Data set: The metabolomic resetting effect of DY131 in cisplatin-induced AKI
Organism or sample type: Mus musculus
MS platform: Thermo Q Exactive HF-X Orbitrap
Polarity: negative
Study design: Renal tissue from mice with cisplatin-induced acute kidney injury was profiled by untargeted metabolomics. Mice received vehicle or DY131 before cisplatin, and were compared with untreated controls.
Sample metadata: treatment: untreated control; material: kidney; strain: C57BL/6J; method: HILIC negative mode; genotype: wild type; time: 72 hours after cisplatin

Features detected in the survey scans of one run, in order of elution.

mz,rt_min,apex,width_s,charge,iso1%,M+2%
309.170,2.66,2.1e5,35,-,-,-
912.575,2.66,2.0e5,6,1,50,-
179.001,2.66,1.6e5,5,-,-,-
91.029,2.66,1.2e5,8,-,-,-
240.160,2.66,9.5e4,8,-,-,-
139.937,2.66,8.1e4,25,-,-,-
252.160,2.66,7.8e4,22,-,-,-
142.050,2.66,6.5e4,12,-,-,-
531.272,2.68,1.5e5,10,-,-,-
271.075,2.68,9.5e4,12,-,-,-
93.033,2.68,9.4e4,11,-,-,-
103.002,2.68,6.7e4,9,-,-,-
326.187,2.68,4.9e4,7,-,-,-
196.028,2.68,4.0e4,5,-,-,-
250.144,2.71,1.2e5,17,-,-,-
777.561,2.71,9.4e4,4,-,-,-
236.105,2.71,6.2e4,16,-,-,-
158.910,2.71,3.4e4,6,-,-,-
112.050,2.72,2.2e5,35,-,-,-
824.582,2.72,2.1e5,7,1,69,-
232.028,2.72,4.0e4,6,-,-,-
187.087,2.74,1.9e5,16,-,-,-
114.018,2.75,1.8e5,45,-,-,-
212.129,2.75,1.3e5,12,-,-,-
245.093,2.75,1.2e5,8,-,-,-
277.957,2.75,6.2e4,5,-,-,-
246.117,2.75,5.8e4,10,-,-,-
312.172,2.75,4.4e4,9,-,-,-
228.990,2.75,4.1e4,7,-,-,-
226.144,2.77,2.1e5,18,-,-,-
720.499,2.77,1.7e5,4,-,-,-
836.582,2.77,1.3e5,4,-,-,-
154.036,2.77,9.2e4,14,-,-,-
254.139,2.77,5.4e4,10,-,-,-
218.067,2.77,3.4e4,4,-,-,-
826.594,2.78,2.5e5,5,1,43,-
479.277,2.78,5.9e4,10,-,-,-
234.975,2.78,4.0e4,5,-,-,-
128.034,2.80,1.6e5,16,-,-,-
870.618,2.80,1.4e5,4,-,-,-
194.081,2.80,6.1e4,9,-,-,-
303.232,2.80,5.5e4,5,-,-,-
700.526,2.81,1.0e5,5,-,-,-
224.128,2.81,9.1e4,22,-,-,-
302.918,2.81,9.0e4,5,-,-,-
178.050,2.81,5.2e4,14,-,-,-
123.901,2.81,4.8e4,10,-,-,-
233.154,2.81,3.1e4,6,-,-,-
206.154,2.83,6.4e4,30,-,-,-
698.512,2.84,1.2e5,5,-,-,-
804.611,2.86,2.1e5,4,-,-,-
802.597,2.86,1.1e5,5,-,-,-
986.608,2.89,2.2e5,4,-,-,-
1010.608,2.89,2.2e5,6,1,55,-
222.113,2.89,1.6e5,16,-,-,-
1007.579,2.89,1.1e5,6,1,83,-
204.066,2.90,2.2e5,12,-,-,-
747.477,2.90,2.2e5,9,2,83,-
333.093,2.90,1.9e5,7,-,-,-
735.480,2.90,1.7e5,9,-,-,-
420.054,2.90,1.6e5,6,-,-,-
100.003,2.90,1.5e5,21,-,-,-
289.067,2.90,1.3e5,6,-,-,-
718.537,2.90,1.2e5,4,-,-,-
716.521,2.92,2.4e5,5,-,-,-
164.034,2.92,1.9e5,6,-,-,-
394.038,2.92,1.3e5,4,-,-,-
434.087,2.92,1.2e5,6,-,-,-
130.086,2.92,1.1e5,4,-,-,-
376.099,2.92,8.4e4,5,-,-,-
170.045,2.92,7.7e4,5,-,-,-
315.119,2.93,2.5e5,4,-,-,-
319.078,2.93,2.0e5,4,-,-,-
465.098,2.93,2.0e5,4,-,-,-
191.978,2.93,1.5e5,27,-,-,-
209.031,2.93,1.5e5,4,-,-,-
592.363,2.93,1.2e5,11,2,87,-
96.959,2.93,1.2e5,10,-,-,-
417.078,2.95,2.0e5,5,-,-,-
355.088,2.95,1.8e5,6,-,-,-
401.050,2.95,1.6e5,5,-,-,-
347.072,2.95,1.5e5,6,-,-,-
190.053,2.95,1.1e5,6,-,-,-
736.987,2.96,2.2e5,6,1,49,-
783.515,2.96,1.0e5,4,-,-,-
86.023,2.96,6.5e4,4,-,-,-
161.045,2.98,1.0e5,88,-,-,-
192.958,3.01,2.6e5,4,-,-,-
185.021,3.01,9.7e4,4,-,-,-
795.549,3.01,7.7e4,4,-,-,-
840.531,3.02,1.6e5,11,-,-,-
450.205,3.02,1.4e5,4,-,-,-
396.071,3.02,8.6e4,4,-,-,-
842.543,3.04,1.5e5,5,-,-,-
794.543,3.05,1.4e5,6,-,-,-
327.180,3.07,2.4e5,20,-,-,-
233.005,3.08,2.0e5,5,-,-,-
107.035,3.10,2.5e5,8,-,-,-
190.036,3.13,2.2e5,11,-,-,-
339.115,3.13,2.1e5,4,-,-,-
96.921,3.14,2.3e5,6,-,-,-
200.013,3.15,6.4e4,6,-,-,-
72.942,3.17,1.3e5,4,-,-,-
845.629,3.17,1.1e5,6,1,80,-
132.867,3.19,1.8e5,14,-,-,-
258.002,3.20,2.5e5,4,-,-,-
847.642,3.20,1.1e5,6,-,-,-
162.841,3.20,8.6e4,5,-,-,-
283.083,3.20,7.2e4,13,-,-,-
127.014,3.20,6.6e4,15,-,-,-
337.038,3.20,5.4e4,5,-,-,-
96.969,3.22,2.0e5,4,-,-,-
149.044,3.22,1.7e5,14,-,-,-
381.049,3.22,1.5e5,4,-,-,-
168.913,3.22,1.3e5,3,-,-,-
71.013,3.22,1.2e5,5,-,-,-
248.092,3.22,6.7e4,6,-,-,-
192.958,3.23,2.5e5,5,-,-,-
137.023,3.23,2.1e5,5,-,-,-
255.047,3.23,1.8e5,4,-,-,-
325.184,3.23,1.1e5,18,-,-,-
206.031,3.23,1.0e5,4,-,-,-
84.008,3.23,9.9e4,21,-,-,-
207.024,3.23,9.0e4,5,-,-,-
124.006,3.23,7.8e4,8,-,-,-
145.013,3.23,7.3e4,13,-,-,-
253.092,3.25,2.4e5,6,-,-,-
331.139,3.25,2.1e5,5,-,-,-
102.018,3.25,1.2e5,13,-,-,-
193.071,3.25,7.2e4,8,-,-,-
137.939,3.26,2.6e5,5,-,-,-
266.089,3.26,2.5e5,6,-,-,-
311.168,3.26,2.0e5,14,-,-,-
155.982,3.26,1.5e5,7,-,-,-
616.361,3.26,1.3e5,4,1,59,-
604.363,3.26,8.6e4,4,-,-,-
231.968,3.26,7.6e4,5,-,-,-
80.964,3.26,7.3e4,15,-,-,-
158.909,3.26,4.2e4,9,-,-,-
240.033,3.28,2.2e5,5,-,-,-
735.522,3.28,2.1e5,9,1,61,-
365.120,3.28,1.9e5,6,-,-,-
97.757,3.28,1.6e5,8,-,-,-
173.008,3.28,1.4e5,6,-,-,-
174.991,3.28,1.1e5,14,-,-,-
233.079,3.28,9.8e4,9,-,-,-
147.029,3.28,9.1e4,17,-,-,-
122.023,3.28,8.3e4,11,-,-,-
143.107,3.28,8.1e4,22,-,-,-
146.023,3.28,6.5e4,25,-,-,-
197.056,3.29,2.5e5,10,-,-,-
256.013,3.29,2.5e5,8,-,-,-
251.078,3.29,2.3e5,5,-,-,-
687.543,3.29,1.9e5,6,1,33,-
85.028,3.29,1.7e5,23,-,-,-
159.029,3.29,1.4e5,9,-,-,-
156.990,3.29,1.2e5,7,-,-,-
606.376,3.29,1.1e5,5,-,-,-
342.094,3.29,1.1e5,8,-,-,-
157.122,3.29,9.6e4,7,-,-,-
169.061,3.29,9.0e4,10,-,-,-
685.529,3.29,8.0e4,8,-,-,-
125.034,3.29,7.7e4,32,-,-,-
295.024,3.29,6.5e4,11,-,-,-
105.018,3.29,6.5e4,20,-,-,-
82.953,3.29,4.5e4,11,-,-,-
244.154,3.31,2.2e5,5,-,-,-
798.575,3.31,1.7e5,6,-,-,-
114.018,3.31,1.6e5,9,-,-,-
605.370,3.31,1.1e5,6,2,39,-
88.003,3.31,9.7e4,21,-,-,-
191.012,3.31,9.4e4,12,-,-,-
171.102,3.31,7.9e4,12,-,-,-
165.054,3.32,2.3e5,4,-,-,-
110.035,3.32,2.3e5,4,-,-,-
254.139,3.32,1.7e5,9,-,-,-
282.968,3.32,1.4e5,4,-,-,-
297.152,3.32,1.0e5,17,-,-,-
194.012,3.32,9.6e4,9,-,-,-
86.023,3.32,7.0e4,25,-,-,-
261.073,3.32,6.2e4,15,-,-,-
219.038,3.34,2.6e5,9,-,-,-
96.959,3.34,1.1e5,5,-,-,-
78.958,3.34,8.9e4,19,-,-,-
116.034,3.34,8.8e4,34,-,-,-
178.050,3.34,7.5e4,12,-,-,-
94.029,3.34,4.8e4,8,-,-,-
356.219,3.35,1.2e5,5,-,-,-
190.036,3.35,1.1e5,11,-,-,-
256.236,3.35,5.7e4,13,-,-,-
281.248,3.37,1.7e5,6,-,-,-
161.045,3.37,8.6e4,11,-,-,-
174.022,3.38,2.4e5,4,-,-,-
300.039,3.38,2.4e5,5,-,-,-
222.026,3.38,2.3e5,5,-,-,-
279.232,3.38,2.0e5,5,-,-,-
462.175,3.38,1.8e5,4,-,-,-
166.992,3.38,6.1e4,17,-,-,-
126.030,3.38,5.9e4,31,-,-,-
142.050,3.38,5.3e4,8,-,-,-
